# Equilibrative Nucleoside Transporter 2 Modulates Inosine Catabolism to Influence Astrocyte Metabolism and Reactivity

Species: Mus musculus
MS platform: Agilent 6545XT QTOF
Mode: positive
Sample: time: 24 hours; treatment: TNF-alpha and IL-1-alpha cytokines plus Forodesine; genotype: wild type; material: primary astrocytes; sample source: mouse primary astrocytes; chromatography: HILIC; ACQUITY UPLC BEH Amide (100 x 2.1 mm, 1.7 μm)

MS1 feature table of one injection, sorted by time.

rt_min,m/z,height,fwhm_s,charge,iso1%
4.63,347.084,1.0e3,4,-,-
4.63,402.931,6.8e2,2,-,-
4.63,88.039,5.5e2,5,-,-
4.63,249.911,5.1e2,2,-,-
4.64,215.964,7.8e2,4,-,-
4.64,209.956,7.3e2,3,-,-
4.64,424.913,5.2e2,2,-,-
4.64,386.956,4.4e2,2,-,-
4.64,440.887,4.3e2,2,-,-
4.64,418.904,3.8e2,2,-,-
4.65,74.024,6.3e2,4,-,-
4.67,210.087,8.6e2,5,-,-
4.67,122.072,3.0e2,2,-,-
4.67,303.025,2.9e2,4,-,-
4.68,181.109,1.2e3,5,-,-
4.68,172.181,8.9e2,74,-,-
4.68,198.087,5.8e2,3,-,-
4.68,95.060,5.4e2,33,-,-
4.70,162.076,7.4e2,3,-,-
4.70,70.066,7.2e2,37,-,-
4.71,245.113,1.0e3,3,-,-
4.71,186.197,3.9e2,34,-,-
4.72,156.102,1.2e3,5,-,-
4.72,204.226,5.7e2,34,-,-
4.72,155.069,2.6e2,5,-,-
4.73,79.054,3.6e2,13,-,-
4.74,139.095,2.7e2,5,-,-
4.75,178.873,1.0e3,25,-,-
4.75,113.060,3.8e2,4,-,-
4.76,111.079,4.8e2,23,-,-
4.77,420.750,5.9e2,23,-,-
4.78,98.975,7.5e2,61,-,-
4.78,314.786,3.0e2,7,-,-
4.78,266.865,2.9e2,6,-,-
4.79,120.065,5.8e2,3,-,-
4.80,249.108,6.0e2,3,-,-
4.80,108.080,4.2e2,20,-,-
4.81,152.070,3.9e2,6,-,-
4.82,354.779,5.2e2,24,-,-
4.84,100.113,3.9e2,4,-,-
